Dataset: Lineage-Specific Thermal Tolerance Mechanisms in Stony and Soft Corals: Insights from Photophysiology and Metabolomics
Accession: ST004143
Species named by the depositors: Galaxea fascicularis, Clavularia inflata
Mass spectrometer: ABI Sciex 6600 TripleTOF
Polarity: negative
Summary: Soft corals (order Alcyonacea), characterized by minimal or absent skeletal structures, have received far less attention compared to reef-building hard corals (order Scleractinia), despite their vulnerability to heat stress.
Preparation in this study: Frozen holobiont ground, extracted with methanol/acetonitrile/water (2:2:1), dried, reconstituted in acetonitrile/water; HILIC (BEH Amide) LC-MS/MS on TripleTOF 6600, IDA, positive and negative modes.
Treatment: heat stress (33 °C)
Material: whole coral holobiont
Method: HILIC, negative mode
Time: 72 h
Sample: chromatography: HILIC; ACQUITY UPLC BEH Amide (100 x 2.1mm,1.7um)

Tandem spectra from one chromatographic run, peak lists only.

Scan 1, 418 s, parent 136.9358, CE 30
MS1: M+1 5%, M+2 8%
mz,intensity
76.973,999

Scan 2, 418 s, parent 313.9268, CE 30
mz,intensity
61.989,999
61.997,222

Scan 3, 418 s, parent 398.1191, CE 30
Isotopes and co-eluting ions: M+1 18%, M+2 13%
mz,intensity
61.989,999

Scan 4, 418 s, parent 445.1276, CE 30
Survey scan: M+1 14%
mz,intensity
61.989,999
264.921,24

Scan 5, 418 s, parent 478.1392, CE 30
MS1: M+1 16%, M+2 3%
mz,intensity
61.989,999

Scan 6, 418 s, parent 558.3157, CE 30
mz,intensity
223.116,41
438.115,29
457.097,29
457.253,88
497.268,61
514.297,999
558.310,729

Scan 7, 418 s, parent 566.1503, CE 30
mz,intensity
61.989,999

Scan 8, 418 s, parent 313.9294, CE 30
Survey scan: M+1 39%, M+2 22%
mz,intensity
61.987,999

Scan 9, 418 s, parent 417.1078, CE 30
mz,intensity
59.008,124
59.014,896
72.995,550
241.083,999

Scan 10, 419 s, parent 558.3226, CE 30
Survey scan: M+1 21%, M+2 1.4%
mz,intensity
272.173,63
439.120,40
514.296,957
558.317,999

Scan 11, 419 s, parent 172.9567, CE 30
mz,intensity
76.970,136
136.507,21
136.936,999
154.949,75

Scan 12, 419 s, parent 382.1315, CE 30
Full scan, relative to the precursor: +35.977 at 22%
mz,intensity
59.014,999
89.030,736

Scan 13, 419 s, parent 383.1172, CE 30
mz,intensity
59.015,383
61.987,147
134.048,938
134.062,144
256.916,999
256.981,599
300.846,865
338.816,230

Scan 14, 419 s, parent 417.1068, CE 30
mz,intensity
61.017,168
72.993,367
236.891,990
241.079,999
398.810,428

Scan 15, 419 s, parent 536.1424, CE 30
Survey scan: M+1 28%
mz,intensity
61.991,999
260.875,461

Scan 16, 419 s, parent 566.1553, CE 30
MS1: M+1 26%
mz,intensity
61.988,999

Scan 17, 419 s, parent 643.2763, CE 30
mz,intensity
625.266,23
626.251,46
643.279,999

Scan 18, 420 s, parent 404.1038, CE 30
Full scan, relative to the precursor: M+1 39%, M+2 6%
mz,intensity
61.989,999

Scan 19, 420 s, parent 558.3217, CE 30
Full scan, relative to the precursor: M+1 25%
mz,intensity
272.167,24
385.249,28
457.256,153
514.266,97
514.299,926
558.325,999

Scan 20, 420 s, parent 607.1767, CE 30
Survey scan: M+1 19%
mz,intensity
61.989,999
281.076,68
607.182,899

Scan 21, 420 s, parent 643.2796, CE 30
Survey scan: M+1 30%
mz,intensity
141.009,738
258.120,999
599.356,761
643.281,789

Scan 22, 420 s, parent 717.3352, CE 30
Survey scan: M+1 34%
mz,intensity
673.307,109
699.351,67
717.339,999

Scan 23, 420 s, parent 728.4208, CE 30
mz,intensity
154.063,119
684.399,999

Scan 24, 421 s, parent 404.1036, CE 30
mz,intensity
61.989,999

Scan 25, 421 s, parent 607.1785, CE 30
mz,intensity
61.990,999
265.140,255
607.177,483

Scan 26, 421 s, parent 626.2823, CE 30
mz,intensity
128.036,88
141.015,69
284.131,98
481.932,43
626.285,999

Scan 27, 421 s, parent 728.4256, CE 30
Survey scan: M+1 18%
mz,intensity
679.332,88
684.415,308
728.424,999

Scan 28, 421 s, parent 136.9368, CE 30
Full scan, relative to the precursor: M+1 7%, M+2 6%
mz,intensity
76.968,999
76.976,444

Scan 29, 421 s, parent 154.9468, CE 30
mz,intensity
59.014,999
76.970,53
94.984,24
136.937,95

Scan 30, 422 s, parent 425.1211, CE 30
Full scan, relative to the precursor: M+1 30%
mz,intensity
59.016,300
61.990,999
342.871,181
362.827,372

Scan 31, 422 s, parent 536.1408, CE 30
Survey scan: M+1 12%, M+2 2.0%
mz,intensity
61.988,999
141.014,192
536.148,94

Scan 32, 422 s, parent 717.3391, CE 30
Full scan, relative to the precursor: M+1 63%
mz,intensity
717.276,307
717.318,461
717.356,999

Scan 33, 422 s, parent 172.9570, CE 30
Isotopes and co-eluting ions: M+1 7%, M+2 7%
mz,intensity
76.971,102
136.937,999
154.947,133

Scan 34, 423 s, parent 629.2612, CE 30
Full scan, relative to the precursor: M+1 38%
mz,intensity
141.018,8
258.127,10
386.169,38
512.779,15
584.835,63
611.290,192
627.246,49
629.254,999

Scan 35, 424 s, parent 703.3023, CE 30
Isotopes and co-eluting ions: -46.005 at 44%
mz,intensity
141.014,375
414.163,386
694.327,999

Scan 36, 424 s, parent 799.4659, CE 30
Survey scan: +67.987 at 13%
mz,intensity
706.531,6
706.797,22
707.081,11
755.446,50
755.489,12
799.472,999

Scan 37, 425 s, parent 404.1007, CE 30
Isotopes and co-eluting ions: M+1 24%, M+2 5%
mz,intensity
61.989,999
342.852,44

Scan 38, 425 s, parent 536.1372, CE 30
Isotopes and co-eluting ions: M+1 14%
mz,intensity
61.989,6
78.959,10
141.018,7
152.996,98
393.974,12
444.090,66
536.136,999

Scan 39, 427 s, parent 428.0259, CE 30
mz,intensity
110.037,31
272.944,97
304.032,999
304.049,149
365.914,169
365.938,56
383.996,462

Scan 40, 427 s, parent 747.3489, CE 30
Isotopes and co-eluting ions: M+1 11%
mz,intensity
747.082,70
747.350,999
747.372,205
747.409,94

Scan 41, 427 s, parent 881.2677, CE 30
mz,intensity
881.236,34
881.275,999
881.399,245
881.443,42
881.466,50
881.716,15

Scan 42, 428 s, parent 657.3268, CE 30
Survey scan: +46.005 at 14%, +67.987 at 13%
mz,intensity
61.985,44
141.017,359
238.889,429
613.302,999

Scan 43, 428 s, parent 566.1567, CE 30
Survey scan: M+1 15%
mz,intensity
61.988,999

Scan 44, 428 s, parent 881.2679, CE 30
mz,intensity
61.988,8
881.275,999

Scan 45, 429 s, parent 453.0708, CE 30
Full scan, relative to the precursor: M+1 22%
mz,intensity
59.016,79
61.992,40
101.998,103
116.928,111
120.008,168
128.037,152
141.018,91
143.047,379
146.046,128
148.008,744
151.051,31
160.003,89
169.057,67
179.041,34
179.050,141
197.051,99
203.053,73
206.936,147
210.091,297
254.076,362
272.086,760
288.942,392
288.970,87
304.031,134
304.061,999
306.073,521
352.867,673
370.878,49

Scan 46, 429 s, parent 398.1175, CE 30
mz,intensity
59.014,93
61.988,999
131.048,232
171.068,265
178.940,54
241.125,309
265.137,264
266.125,132
283.148,533

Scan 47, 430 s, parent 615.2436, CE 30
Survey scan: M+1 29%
mz,intensity
141.018,10
241.090,27
258.112,28
372.150,50
571.266,41
597.238,63
615.241,999

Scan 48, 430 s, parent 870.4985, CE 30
mz,intensity
826.484,33
870.505,999

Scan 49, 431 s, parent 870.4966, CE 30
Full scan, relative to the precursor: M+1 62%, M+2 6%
mz,intensity
799.454,7
826.474,43
867.710,8
870.506,999

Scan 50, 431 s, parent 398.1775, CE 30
mz,intensity
59.016,105
61.988,624
78.965,81
114.020,195
131.046,52
223.124,716
241.130,744
265.140,669
283.154,999
344.838,85

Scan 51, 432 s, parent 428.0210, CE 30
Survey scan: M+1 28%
mz,intensity
43.001,80
59.014,361
61.990,64
78.962,291
122.986,45
304.034,999
